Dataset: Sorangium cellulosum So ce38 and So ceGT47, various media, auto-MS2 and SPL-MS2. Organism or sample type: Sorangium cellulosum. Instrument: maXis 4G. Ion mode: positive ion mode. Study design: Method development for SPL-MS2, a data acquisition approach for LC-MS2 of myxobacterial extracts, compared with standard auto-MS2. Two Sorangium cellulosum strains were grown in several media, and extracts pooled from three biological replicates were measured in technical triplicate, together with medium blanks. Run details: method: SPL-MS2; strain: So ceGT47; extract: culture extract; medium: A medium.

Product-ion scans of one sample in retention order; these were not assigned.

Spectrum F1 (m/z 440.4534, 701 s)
```
> m/z 243.232 (107)
> m/z 268.264 (49)
> m/z 299.259 (999)
> m/z 300.262 (239)
> m/z 301.265 (33)
```

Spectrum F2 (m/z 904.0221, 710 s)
```
> m/z 216.063 (38)
> m/z 280.264 (49)
> m/z 311.258 (538)
> m/z 312.262 (133)
> m/z 391.225 (70)
> m/z 434.266 (180)
> m/z 435.270 (40)
> m/z 452.277 (999)
> m/z 453.280 (299)
> m/z 454.282 (57)
```

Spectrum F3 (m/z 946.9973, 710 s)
```
> m/z 216.062 (52)
> m/z 280.265 (46)
> m/z 311.258 (591)
> m/z 312.261 (149)
> m/z 391.221 (74)
> m/z 434.267 (218)
> m/z 435.269 (51)
> m/z 452.277 (999)
> m/z 453.279 (279)
> m/z 454.282 (63)
```

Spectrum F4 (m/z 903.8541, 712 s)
```
> m/z 216.065 (41)
> m/z 280.264 (40)
> m/z 311.259 (371)
> m/z 312.262 (75)
> m/z 391.221 (64)
> m/z 434.264 (239)
> m/z 435.269 (76)
> m/z 452.277 (999)
> m/z 453.279 (239)
> m/z 454.280 (87)
> m/z 556.327 (33)
> m/z 574.345 (31)
```

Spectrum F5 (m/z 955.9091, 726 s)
```
> m/z 337.274 (999)
> m/z 338.277 (236)
> m/z 339.278 (47)
> m/z 478.293 (299)
> m/z 479.295 (104)
```

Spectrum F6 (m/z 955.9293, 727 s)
```
> m/z 337.274 (999)
> m/z 338.276 (245)
> m/z 339.281 (55)
> m/z 478.292 (340)
> m/z 479.297 (105)
```

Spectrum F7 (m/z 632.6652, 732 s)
```
> m/z 165.127 (50)
> m/z 222.094 (150)
> m/z 250.126 (999)
> m/z 251.129 (136)
> m/z 252.123 (45)
> m/z 276.140 (48)
> m/z 278.120 (301)
> m/z 279.122 (50)
> m/z 296.132 (54)
> m/z 340.173 (47)
> m/z 396.198 (67)
> m/z 414.208 (71)
> m/z 424.194 (147)
> m/z 425.198 (55)
> m/z 436.227 (49)
> m/z 442.204 (201)
> m/z 443.207 (79)
> m/z 460.214 (102)
> m/z 461.215 (54)
> m/z 542.308 (50)
> m/z 560.319 (117)
> m/z 561.320 (56)
> m/z 578.328 (141)
> m/z 579.330 (47)
> m/z 596.339 (271)
> m/z 597.341 (111)
> m/z 614.349 (158)
> m/z 615.355 (84)
```

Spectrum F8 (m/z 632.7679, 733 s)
```
> m/z 222.095 (140)
> m/z 250.126 (999)
> m/z 251.129 (176)
> m/z 262.125 (42)
> m/z 278.121 (269)
> m/z 279.124 (56)
> m/z 296.131 (59)
> m/z 320.130 (38)
> m/z 352.174 (39)
> m/z 382.184 (43)
> m/z 384.199 (48)
> m/z 396.198 (85)
> m/z 414.210 (59)
> m/z 424.194 (113)
> m/z 442.204 (233)
> m/z 443.207 (50)
> m/z 460.214 (126)
> m/z 461.217 (47)
> m/z 478.226 (48)
> m/z 542.308 (47)
> m/z 560.317 (95)
> m/z 561.321 (45)
> m/z 578.329 (113)
> m/z 579.331 (64)
> m/z 596.340 (225)
> m/z 597.342 (124)
> m/z 614.350 (153)
> m/z 615.353 (61)
```

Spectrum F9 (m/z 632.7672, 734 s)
```
> m/z 222.095 (134)
> m/z 250.126 (999)
> m/z 251.129 (197)
> m/z 252.123 (72)
> m/z 278.121 (286)
> m/z 279.125 (52)
> m/z 293.191 (42)
> m/z 296.130 (51)
> m/z 320.131 (41)
> m/z 354.189 (46)
> m/z 396.198 (89)
> m/z 414.209 (72)
> m/z 424.193 (122)
> m/z 442.204 (252)
> m/z 443.205 (53)
> m/z 460.216 (176)
> m/z 461.217 (52)
> m/z 478.223 (46)
> m/z 542.308 (56)
> m/z 560.317 (110)
> m/z 561.321 (42)
> m/z 578.328 (131)
> m/z 579.333 (53)
> m/z 596.340 (291)
> m/z 597.341 (136)
> m/z 598.340 (44)
> m/z 614.350 (152)
> m/z 615.354 (68)
```

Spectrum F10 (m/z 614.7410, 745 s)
```
> m/z 248.108 (42)
> m/z 250.126 (999)
> m/z 251.129 (168)
> m/z 252.123 (58)
> m/z 266.122 (79)
> m/z 268.137 (70)
> m/z 278.120 (300)
> m/z 296.130 (52)
> m/z 354.187 (136)
> m/z 358.184 (49)
> m/z 372.199 (122)
> m/z 396.198 (59)
> m/z 414.208 (95)
> m/z 424.197 (54)
> m/z 442.202 (96)
> m/z 460.214 (155)
> m/z 461.217 (53)
> m/z 472.250 (60)
> m/z 478.293 (126)
> m/z 479.293 (79)
> m/z 520.341 (66)
> m/z 521.340 (58)
> m/z 560.316 (62)
> m/z 578.329 (235)
> m/z 579.332 (77)
> m/z 580.331 (47)
> m/z 596.340 (290)
> m/z 597.343 (96)
```

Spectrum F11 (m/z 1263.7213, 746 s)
```
> m/z 250.126 (36)
> m/z 460.214 (36)
> m/z 560.316 (34)
> m/z 578.328 (81)
> m/z 579.332 (40)
> m/z 596.341 (653)
> m/z 597.343 (254)
> m/z 598.343 (67)
> m/z 614.351 (999)
> m/z 615.354 (410)
> m/z 616.353 (100)
```

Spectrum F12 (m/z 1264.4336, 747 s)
```
> m/z 578.330 (89)
> m/z 579.331 (42)
> m/z 596.340 (668)
> m/z 597.343 (260)
> m/z 598.343 (71)
> m/z 614.351 (999)
> m/z 615.354 (384)
> m/z 616.352 (111)
> m/z 632.361 (57)
```

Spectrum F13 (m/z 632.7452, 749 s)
```
> m/z 250.126 (999)
> m/z 251.129 (160)
> m/z 252.122 (45)
> m/z 266.120 (63)
> m/z 267.128 (36)
> m/z 268.136 (81)
> m/z 278.121 (240)
> m/z 279.123 (45)
> m/z 296.131 (49)
> m/z 354.189 (124)
> m/z 355.190 (35)
> m/z 372.199 (119)
> m/z 396.199 (66)
> m/z 414.210 (82)
> m/z 424.194 (37)
> m/z 442.204 (116)
> m/z 460.215 (181)
> m/z 461.218 (54)
> m/z 472.252 (35)
> m/z 560.318 (68)
> m/z 561.321 (35)
> m/z 578.329 (203)
> m/z 579.332 (79)
> m/z 596.341 (372)
> m/z 597.343 (137)
> m/z 598.344 (39)
> m/z 614.351 (329)
> m/z 615.353 (125)
```

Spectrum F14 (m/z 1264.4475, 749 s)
```
> m/z 250.128 (147)
> m/z 278.120 (163)
> m/z 372.196 (99)
> m/z 414.215 (67)
> m/z 442.206 (68)
> m/z 460.217 (148)
> m/z 560.318 (76)
> m/z 578.330 (144)
> m/z 579.331 (99)
> m/z 580.338 (57)
> m/z 596.340 (791)
> m/z 597.342 (371)
> m/z 598.341 (73)
> m/z 614.350 (999)
> m/z 615.352 (462)
> m/z 616.350 (107)
> m/z 632.363 (44)
```

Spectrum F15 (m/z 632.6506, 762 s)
```
> m/z 222.097 (61)
> m/z 250.126 (999)
> m/z 251.130 (145)
> m/z 252.123 (87)
> m/z 266.118 (90)
> m/z 268.138 (65)
> m/z 278.120 (367)
> m/z 279.123 (98)
> m/z 354.188 (126)
> m/z 358.182 (69)
> m/z 372.201 (138)
> m/z 396.197 (124)
> m/z 414.211 (72)
> m/z 424.194 (95)
> m/z 442.204 (238)
> m/z 443.204 (86)
> m/z 454.242 (66)
> m/z 460.213 (369)
> m/z 461.216 (88)
> m/z 472.250 (61)
> m/z 560.317 (89)
> m/z 578.329 (319)
> m/z 579.331 (105)
> m/z 596.338 (462)
> m/z 597.341 (143)
> m/z 614.349 (626)
> m/z 615.355 (213)
> m/z 616.355 (106)
```

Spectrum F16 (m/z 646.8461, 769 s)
```
> m/z 165.127 (48)
> m/z 250.126 (999)
> m/z 251.129 (168)
> m/z 252.123 (56)
> m/z 266.121 (52)
> m/z 268.137 (52)
> m/z 278.121 (133)
> m/z 368.203 (113)
> m/z 386.215 (117)
> m/z 387.218 (39)
> m/z 398.215 (53)
> m/z 410.214 (91)
> m/z 428.223 (105)
> m/z 438.209 (48)
> m/z 456.218 (118)
> m/z 468.256 (41)
> m/z 474.229 (158)
> m/z 475.233 (73)
> m/z 486.264 (46)
> m/z 574.334 (57)
> m/z 575.337 (41)
> m/z 592.344 (240)
> m/z 593.349 (82)
> m/z 610.356 (309)
> m/z 611.358 (118)
> m/z 612.355 (47)
> m/z 628.366 (255)
> m/z 629.368 (129)
```

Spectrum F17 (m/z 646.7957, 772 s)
```
> m/z 250.126 (999)
> m/z 251.129 (180)
> m/z 252.124 (74)
> m/z 264.141 (71)
> m/z 266.120 (59)
> m/z 267.122 (56)
> m/z 268.137 (82)
> m/z 278.120 (167)
> m/z 368.204 (104)
> m/z 386.215 (160)
> m/z 396.196 (88)
> m/z 410.213 (178)
> m/z 428.225 (88)
> m/z 456.219 (113)
> m/z 458.236 (57)
> m/z 468.256 (62)
> m/z 474.230 (212)
> m/z 475.233 (68)
> m/z 504.276 (69)
> m/z 574.335 (151)
> m/z 575.338 (55)
> m/z 592.344 (283)
> m/z 593.348 (121)
> m/z 610.355 (417)
> m/z 611.357 (128)
> m/z 612.352 (77)
> m/z 628.366 (281)
> m/z 629.371 (133)
```

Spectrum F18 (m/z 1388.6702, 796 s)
```
> m/z 193.159 (270)
> m/z 225.112 (138)
> m/z 287.165 (139)
> m/z 311.236 (190)
> m/z 315.195 (144)
> m/z 325.179 (160)
> m/z 343.189 (310)
> m/z 353.210 (160)
> m/z 361.201 (174)
> m/z 371.221 (126)
> m/z 421.274 (325)
> m/z 439.283 (999)
> m/z 440.286 (300)
> m/z 441.291 (137)
> m/z 455.279 (191)
> m/z 457.294 (989)
> m/z 458.297 (342)
> m/z 475.306 (149)
> m/z 747.442 (132)
> m/z 817.488 (168)
> m/z 895.571 (254)
> m/z 896.573 (239)
> m/z 913.582 (536)
> m/z 914.584 (343)
> m/z 915.584 (138)
> m/z 931.594 (287)
> m/z 932.597 (199)
> m/z 1369.876 (160)
```

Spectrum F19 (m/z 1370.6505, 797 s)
```
> m/z 193.159 (131)
> m/z 201.164 (131)
> m/z 213.162 (98)
> m/z 225.113 (101)
> m/z 247.132 (93)
> m/z 283.206 (101)
> m/z 315.193 (100)
> m/z 343.190 (327)
> m/z 353.209 (133)
> m/z 361.202 (209)
> m/z 421.272 (237)
> m/z 422.276 (197)
> m/z 437.266 (93)
> m/z 439.283 (999)
> m/z 440.288 (284)
> m/z 455.278 (192)
> m/z 457.293 (712)
> m/z 458.297 (176)
> m/z 800.483 (100)
> m/z 877.558 (144)
> m/z 895.570 (240)
> m/z 896.578 (220)
> m/z 911.568 (96)
> m/z 912.572 (120)
> m/z 913.582 (203)
> m/z 914.586 (225)
> m/z 915.599 (99)
> m/z 1351.858 (153)
```

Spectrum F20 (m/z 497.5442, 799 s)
```
> m/z 239.105 (95)
> m/z 299.163 (120)
> m/z 304.126 (110)
> m/z 307.264 (115)
> m/z 325.273 (348)
> m/z 326.277 (109)
> m/z 365.246 (136)
> m/z 383.185 (154)
> m/z 401.193 (999)
> m/z 402.196 (321)
> m/z 479.280 (105)
```

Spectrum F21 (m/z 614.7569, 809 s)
```
> m/z 250.126 (999)
> m/z 251.128 (187)
> m/z 252.121 (130)
> m/z 266.121 (78)
> m/z 268.136 (331)
> m/z 269.138 (56)
> m/z 278.121 (308)
> m/z 279.124 (54)
> m/z 280.115 (40)
> m/z 320.134 (42)
> m/z 372.200 (92)
> m/z 396.204 (46)
> m/z 424.195 (50)
> m/z 430.201 (51)
> m/z 442.203 (186)
> m/z 443.209 (48)
> m/z 460.215 (439)
> m/z 461.216 (148)
> m/z 462.216 (47)
> m/z 522.355 (46)
> m/z 523.357 (51)
> m/z 560.317 (39)
> m/z 561.320 (54)
> m/z 578.330 (164)
> m/z 579.332 (53)
> m/z 596.339 (738)
> m/z 597.342 (308)
> m/z 598.343 (99)
```

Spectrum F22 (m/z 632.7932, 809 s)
```
> m/z 250.126 (999)
> m/z 251.129 (152)
> m/z 252.122 (48)
> m/z 266.121 (70)
> m/z 267.127 (33)
> m/z 268.136 (231)
> m/z 269.139 (42)
> m/z 278.121 (223)
> m/z 279.124 (41)
> m/z 296.132 (50)
> m/z 354.189 (34)
> m/z 372.198 (44)
> m/z 414.208 (34)
> m/z 442.204 (248)
> m/z 443.207 (56)
> m/z 460.215 (388)
> m/z 461.217 (122)
> m/z 560.319 (47)
> m/z 578.329 (120)
> m/z 579.332 (47)
> m/z 596.340 (484)
> m/z 597.343 (230)
> m/z 598.341 (63)
> m/z 614.350 (239)
> m/z 615.353 (95)
> m/z 616.353 (40)
```

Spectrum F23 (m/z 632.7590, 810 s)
```
> m/z 250.127 (999)
> m/z 251.129 (151)
> m/z 252.122 (45)
> m/z 266.121 (70)
> m/z 268.137 (254)
> m/z 269.140 (42)
> m/z 278.121 (215)
> m/z 279.124 (41)
> m/z 296.132 (52)
> m/z 354.188 (44)
> m/z 372.199 (51)
> m/z 414.210 (41)
> m/z 442.205 (225)
> m/z 443.207 (67)
> m/z 460.215 (401)
> m/z 461.217 (100)
> m/z 462.216 (36)
> m/z 560.319 (38)
> m/z 578.329 (122)
> m/z 579.332 (48)
> m/z 596.341 (538)
> m/z 597.344 (234)
> m/z 598.343 (56)
> m/z 614.351 (295)
> m/z 615.354 (107)
> m/z 616.354 (42)
```

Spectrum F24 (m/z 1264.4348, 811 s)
```
> m/z 460.214 (42)
> m/z 596.341 (446)
> m/z 597.344 (160)
> m/z 598.343 (53)
> m/z 614.352 (999)
> m/z 615.354 (423)
> m/z 616.354 (103)
```

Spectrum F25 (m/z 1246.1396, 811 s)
```
> m/z 596.339 (195)
> m/z 597.344 (66)
> m/z 614.351 (999)
> m/z 615.354 (386)
> m/z 616.353 (110)
```

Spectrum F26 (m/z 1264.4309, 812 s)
```
> m/z 460.214 (33)
> m/z 596.341 (388)
> m/z 597.343 (173)
> m/z 598.343 (38)
> m/z 614.352 (999)
> m/z 615.354 (377)
> m/z 616.353 (110)
> m/z 632.361 (38)
```

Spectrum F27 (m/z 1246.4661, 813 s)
```
> m/z 596.339 (234)
> m/z 597.344 (88)
> m/z 614.351 (999)
> m/z 615.354 (431)
> m/z 616.352 (119)
```

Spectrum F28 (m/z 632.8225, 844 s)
```
> m/z 189.128 (104)
> m/z 250.126 (999)
> m/z 251.129 (155)
> m/z 266.121 (221)
> m/z 267.128 (66)
> m/z 268.136 (157)
> m/z 278.121 (374)
> m/z 279.124 (55)
> m/z 296.132 (92)
> m/z 354.188 (191)
> m/z 370.181 (54)
> m/z 372.198 (257)
> m/z 384.197 (70)
> m/z 400.194 (108)
> m/z 402.208 (106)
> m/z 414.208 (55)
> m/z 430.206 (126)
> m/z 442.205 (95)
> m/z 460.214 (190)
> m/z 461.216 (58)
> m/z 560.317 (128)
> m/z 561.321 (101)
> m/z 578.329 (460)
> m/z 579.333 (208)
> m/z 580.334 (77)
> m/z 596.340 (707)
> m/z 597.342 (301)
> m/z 614.349 (90)
```

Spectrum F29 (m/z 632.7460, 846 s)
```
> m/z 189.127 (82)
> m/z 250.126 (999)
> m/z 251.129 (158)
> m/z 252.123 (55)
> m/z 266.121 (189)
> m/z 267.128 (67)
> m/z 268.136 (118)
> m/z 278.121 (274)
> m/z 296.131 (91)
> m/z 354.189 (152)
> m/z 370.184 (65)
> m/z 372.199 (220)
> m/z 373.202 (51)
> m/z 384.198 (67)
> m/z 400.193 (95)
> m/z 402.208 (63)
> m/z 430.204 (112)
> m/z 442.204 (125)
> m/z 460.214 (152)
> m/z 542.307 (55)
> m/z 560.318 (169)
> m/z 561.322 (67)
> m/z 578.330 (511)
> m/z 579.332 (214)
> m/z 596.341 (754)
> m/z 597.343 (305)
> m/z 598.343 (77)
> m/z 614.350 (88)
```

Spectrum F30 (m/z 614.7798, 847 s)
```
> m/z 189.130 (137)
> m/z 250.126 (780)
> m/z 251.129 (120)
> m/z 266.121 (164)
> m/z 268.136 (159)
> m/z 278.120 (386)
> m/z 293.190 (73)
> m/z 296.133 (77)
> m/z 354.188 (187)
> m/z 358.182 (70)
> m/z 372.200 (203)
> m/z 373.203 (82)
> m/z 384.197 (140)
> m/z 400.193 (79)
> m/z 402.207 (81)
> m/z 424.199 (65)
> m/z 430.204 (218)
> m/z 442.203 (75)
> m/z 460.215 (170)
> m/z 461.213 (77)
> m/z 560.318 (284)
> m/z 561.322 (95)
> m/z 578.328 (690)
> m/z 579.332 (329)
> m/z 580.333 (122)
> m/z 596.339 (999)
> m/z 597.344 (369)
> m/z 598.341 (117)
```
